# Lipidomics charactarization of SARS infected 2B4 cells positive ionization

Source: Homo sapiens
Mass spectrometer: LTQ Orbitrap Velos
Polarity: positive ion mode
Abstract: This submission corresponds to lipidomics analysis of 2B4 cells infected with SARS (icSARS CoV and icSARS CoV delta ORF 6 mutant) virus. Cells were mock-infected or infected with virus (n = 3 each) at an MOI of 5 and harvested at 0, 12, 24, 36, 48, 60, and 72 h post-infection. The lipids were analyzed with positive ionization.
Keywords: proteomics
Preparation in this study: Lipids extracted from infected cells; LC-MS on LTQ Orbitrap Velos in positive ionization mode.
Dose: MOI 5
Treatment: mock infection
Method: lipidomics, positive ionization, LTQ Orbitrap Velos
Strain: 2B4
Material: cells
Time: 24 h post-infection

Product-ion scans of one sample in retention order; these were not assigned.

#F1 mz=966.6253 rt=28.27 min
strong (>30%): 669.265 725.348 781.319
medium (5-30%): 613.214 707.400 724.679 763.443 819.536 837.311 948.572 949.565
weak (<5%): 543.417 559.325 605.579 651.341

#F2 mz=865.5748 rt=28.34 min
strong (>30%): 654.567 680.574 847.573
medium (5-30%): 184.002 473.522 491.562 505.300 583.472 605.690 647.478 652.613 653.625 679.660 806.570 821.621 829.634 836.665 848.649
weak (<5%): 341.336 481.295 504.506 522.407 581.384 613.360 628.104 633.506 646.450 649.558 655.434 666.565 764.646 767.730 809.448 819.702 831.585 856.770

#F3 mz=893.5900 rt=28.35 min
strong (>30%): 707.355 708.363 746.439 764.433 820.514
medium (5-30%): 483.202 484.200 501.173 502.184 540.356 557.285 558.246 596.252 634.419 651.302 652.343 689.384 690.398 745.473 763.432 802.530 819.643 858.649 875.503 876.456
weak (<5%): 323.182 539.245 595.223 611.621 633.354 747.303 801.653 864.652 893.589

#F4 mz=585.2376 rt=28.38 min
strong (>30%): 568.152
medium (5-30%): 211.152 340.003
weak (<5%): 529.403 566.764 568.772

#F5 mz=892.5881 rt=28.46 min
strong (>30%): 501.191 557.334 707.345 745.442 763.387 819.446
medium (5-30%): 483.186 539.338 633.289 651.280 689.397 801.540 857.558 874.648 875.660
weak (<5%): 267.154 323.242 595.371 863.585

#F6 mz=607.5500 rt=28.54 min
strong (>30%): 265.199 266.199 267.208 268.207 589.461
medium (5-30%): 135.040 137.043 149.051 151.098 165.088 184.013 247.181 248.192 249.187 250.190 269.194 321.255 322.237 323.248 532.533 533.498 550.629 551.388 588.477
weak (<5%): 136.016 153.061 163.066 166.092 179.109 324.273

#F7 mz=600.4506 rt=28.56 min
strong (>30%): 313.237 314.229 544.346
medium (5-30%): 263.110 269.247 270.167 488.392 543.394 544.967 582.384 583.404
weak (<5%): 171.123 203.230 204.172 271.322 298.278 311.253 343.311 367.307 368.381 453.425 540.445 554.489 564.505 565.371 591.892

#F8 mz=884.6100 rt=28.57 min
strong (>30%): 866.654
medium (5-30%): 184.009 283.012 508.422 602.569 603.651 623.810 624.617 625.590 627.541 628.604 848.784 849.730 855.627 867.648
weak (<5%): 510.285 524.260 546.381 605.620 626.529 629.606 660.669 685.553 686.265 699.562 732.664 769.447 779.421 783.817 797.577 824.794 825.620 828.568 838.573 841.560 876.329

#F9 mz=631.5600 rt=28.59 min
strong (>30%): 341.273 342.270 343.271
medium (5-30%): 265.193 271.182 272.180 293.234 345.231 346.250 347.235 557.515 613.500 614.380 631.551
weak (<5%): 132.020 163.072 205.130 267.215 268.194 273.180 289.223 290.217 291.218 328.223 344.247 349.247 396.295 556.518 574.604 575.479

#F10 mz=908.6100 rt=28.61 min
strong (>30%): 648.624 650.600 890.555
medium (5-30%): 184.071 259.233 283.050 286.948 524.405 570.433 603.587 607.756 623.635 626.638 627.726 628.640 647.607 649.467 653.625 662.542 706.868 712.660 723.527 748.565 761.518 807.661 826.567 848.733 850.726 852.539 864.542 872.744 873.634 879.641 888.291 891.694 898.201

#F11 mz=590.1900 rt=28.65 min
strong (>30%): 573.360
medium (5-30%): 449.403 530.380 531.408 534.469 571.490 572.417
weak (<5%): 177.062 213.194 221.180 251.233 265.289 270.277 277.205 291.286 298.349 303.139 307.263 313.253 314.343 319.257 335.234 341.346 343.069 442.330 447.320 500.326 520.318 533.343 544.399 554.477 555.411

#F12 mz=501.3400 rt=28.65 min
strong (>30%): 191.142 389.213 445.276
medium (5-30%): 332.147 333.150 388.209 401.177 427.237 444.272 463.292 465.290 471.377
weak (<5%): 151.071 199.051 255.114 331.145 371.174 387.207 472.379

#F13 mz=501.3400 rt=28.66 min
strong (>30%): 444.311 445.293
medium (5-30%): 443.321
weak (<5%): 191.123

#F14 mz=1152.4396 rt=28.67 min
strong (>30%): 286.245 606.591 1023.755 1096.463 1134.014 1134.753 1135.717
medium (5-30%): 450.553 522.221 591.460 605.614 631.179 636.663 678.391 720.440 804.085 843.683 887.577 888.621 894.529 915.887 929.588 967.549 1005.522 1016.681 1022.944 1036.165 1037.624 1052.880 1067.600 1078.747 1093.086 1105.829 1116.799 1117.825 1121.733

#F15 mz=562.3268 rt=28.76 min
strong (>30%): 252.115 255.064 311.141 328.129 506.290 516.333 544.436
medium (5-30%): 150.091 177.202 178.040 191.085 206.118 208.096 219.097 224.115 234.092 270.230 273.083 310.124 329.157 422.358 488.285 503.425 505.451 534.472 545.451
weak (<5%): 163.109 199.088 220.075 303.188 309.223 316.348 366.269 476.403 527.396 532.522

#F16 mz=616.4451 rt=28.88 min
strong (>30%): 341.292 342.284 560.345 598.342 599.389 607.541
medium (5-30%): 270.277 327.342 328.266 343.308 345.310 371.347 453.415 469.411 476.295 483.392 490.532 504.314 542.518 557.415 559.480 570.495 580.383 581.415
weak (<5%): 257.227 271.237 289.192 332.276 339.346 482.351 497.480 556.433 558.702 561.240 573.496 588.627

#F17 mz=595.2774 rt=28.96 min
strong (>30%): 322.005 578.268
medium (5-30%): 239.177 577.564
weak (<5%): 539.321 576.369

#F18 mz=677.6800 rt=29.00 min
strong (>30%): 184.016 338.332 339.365 340.218
medium (5-30%): 185.058 303.275 321.277 552.188 580.219 603.392 617.455 621.369 622.340 659.477 660.530
weak (<5%): 322.374 496.235 510.268 524.198 538.251 565.467 566.277 594.310 604.422 608.307 661.538

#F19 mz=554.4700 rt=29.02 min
strong (>30%): 536.476 554.465
medium (5-30%): 298.260 299.299 498.453 537.468
weak (<5%): 270.238 281.111 282.143 288.297 295.174 300.282 304.245 332.348 344.234 345.237 413.266 534.483 535.525

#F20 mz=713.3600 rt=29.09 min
strong (>30%): 298.310 579.442
medium (5-30%): 119.085 155.010 184.073 211.036 299.312 444.367 445.369 578.439
weak (<5%): 95.085 135.117 244.130 250.833 343.754 358.651 365.165 390.844 524.762

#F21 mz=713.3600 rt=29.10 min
strong (>30%): 578.467 579.462 696.366
medium (5-30%): 580.304 650.360 657.329 695.673
weak (<5%): 298.271 577.568 677.621 678.429 683.509 694.678

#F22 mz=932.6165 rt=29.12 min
strong (>30%): 525.359 691.473 747.391 914.640
medium (5-30%): 268.994 287.060 469.288 579.086 581.534 595.398 633.485 635.319 637.501 640.496 672.619 673.328 685.648 690.846 726.614 729.451 785.607 791.668 803.507 806.018 841.631 843.612 876.528 886.691 888.790 896.567 897.671 904.606 910.549 915.517
weak (<5%): 546.529 625.509

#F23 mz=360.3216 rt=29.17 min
strong (>30%): 304.154 342.335 343.133
medium (5-30%): 164.136 177.085 268.205 285.101 303.233 316.210 324.381 332.226 341.388 345.383
weak (<5%): 101.099 134.985 149.118 178.904 206.182 215.256 225.958 234.169 239.014 241.191 243.196 261.240 273.119 275.120 289.230 290.237 302.173 310.182 314.364 318.246 325.896 328.100 343.884

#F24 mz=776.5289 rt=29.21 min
strong (>30%): 184.006 591.525 758.578
medium (5-30%): 577.523
weak (<5%): 592.198

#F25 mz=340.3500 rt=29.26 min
strong (>30%): 304.294 322.301
medium (5-30%): 305.288 323.285
weak (<5%): 199.148 213.159 227.175 241.204 255.223 269.248 283.254 303.329 321.377

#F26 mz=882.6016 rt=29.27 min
strong (>30%): 544.409 622.514 795.579 864.783
medium (5-30%): 184.081 283.089 283.934 543.375 545.560 572.521 600.613 606.719 609.433 612.432 621.522 623.489 627.597 683.570 697.551 699.072 724.228 741.773 748.552 781.605 785.718 796.602 801.860 803.532 806.169 822.804 826.149 838.504 846.764 859.280 864.107 865.926

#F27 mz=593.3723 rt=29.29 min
strong (>30%): 537.339 547.415 575.491
medium (5-30%): 265.192 266.305 298.289 299.256 314.339 321.226 459.263 481.251 518.745 519.385 536.373 557.483 574.554 576.499 584.921 585.529
weak (<5%): 219.169 253.237 254.317 267.183 270.300 305.159 309.324 322.241 332.393 333.315 365.218 387.101 452.384 523.349 533.416 535.377 538.428

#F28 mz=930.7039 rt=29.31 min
strong (>30%): 287.046 638.208 912.650
medium (5-30%): 259.157 298.927 497.153 543.331 562.454 603.628 606.633 619.329 631.606 648.458 652.568 654.357 659.494 669.677 670.577 671.353 674.844 689.370 724.033 769.507 812.548 839.532 870.665 873.547 874.717 884.696 893.572 894.711 895.916 899.443 913.670 920.255 922.190

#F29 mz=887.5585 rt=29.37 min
strong (>30%): 282.965 605.567 627.557
medium (5-30%): 645.647 869.567
weak (<5%): 269.214 341.353 343.318 603.377

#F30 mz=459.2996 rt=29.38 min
strong (>30%): 291.113 347.175 402.225 403.232
medium (5-30%): 235.050 346.163
weak (<5%): 155.883 161.070 171.136 179.143 205.864 307.292 311.379 347.928 360.760 391.182

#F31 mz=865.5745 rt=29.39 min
strong (>30%): 654.644 680.632 847.648
medium (5-30%): 184.052 272.283 473.424 481.320 491.577 505.331 509.247 581.376 583.486 605.653 652.697 653.833 666.720 679.696 767.736 805.706 819.674 821.729 829.555 848.581
weak (<5%): 227.164 527.412 604.621 625.522 655.585 669.625 689.526 777.592 804.624 806.634 809.586 830.552 856.888

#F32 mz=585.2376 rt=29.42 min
strong (>30%): 568.128
medium (5-30%): 211.134 339.957 529.324
weak (<5%): 566.413

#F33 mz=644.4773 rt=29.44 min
strong (>30%): 132.072 341.261 359.272 626.513 627.424
medium (5-30%): 145.074 159.153 173.123 184.121 187.023 191.144 203.256 217.224 229.156 249.246 257.195 267.320 285.326 286.269 303.329 319.358 323.304 342.207 355.324 360.327 385.283 557.400 569.601 585.479 588.473 589.417 598.877 609.533 625.659 635.227 635.909

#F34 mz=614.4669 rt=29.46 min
strong (>30%): 327.250 328.318 481.339 558.342 596.209 597.319
medium (5-30%): 203.236 269.174 270.289 271.285 275.052 287.284 311.338 316.367 357.163 359.223 415.180 502.380 513.469 527.391 557.364 568.544 576.728 579.431 598.091 605.700
weak (<5%): 200.164 229.209 297.158 344.300 355.244 358.163 497.428 556.365 567.796 578.316

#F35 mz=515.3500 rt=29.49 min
strong (>30%): 458.294 459.277
medium (5-30%): 457.312

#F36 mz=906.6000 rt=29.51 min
strong (>30%): 646.633 888.749
medium (5-30%): 283.038 284.014 300.891 515.400 553.564 569.439 607.866 608.468 613.541 622.289 624.689 627.632 631.964 633.575 635.497 640.303 645.420 649.335 652.640 688.459 721.505 756.700 759.488 805.557 816.405 819.507 821.892 833.754 846.634 860.685 863.658 876.854 883.599 889.758

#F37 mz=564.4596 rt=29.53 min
strong (>30%): 270.237 546.413 564.463
medium (5-30%): 265.076 316.289 332.275 508.391
weak (<5%): 221.075 254.229 271.217 321.226 423.344 547.404

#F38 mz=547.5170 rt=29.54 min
strong (>30%): 210.134 227.173 530.531
medium (5-30%): 529.521
weak (<5%): 209.195 210.977 505.309 512.507 513.462

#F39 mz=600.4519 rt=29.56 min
strong (>30%): 313.224 314.227
medium (5-30%): 269.255 513.409 544.329 582.537 583.450
weak (<5%): 203.182 270.242 271.275 311.359 325.258 554.495 581.639

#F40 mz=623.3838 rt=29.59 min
strong (>30%): 455.196 511.259 567.321
medium (5-30%): 184.073 399.134
weak (<5%): 185.076 623.383
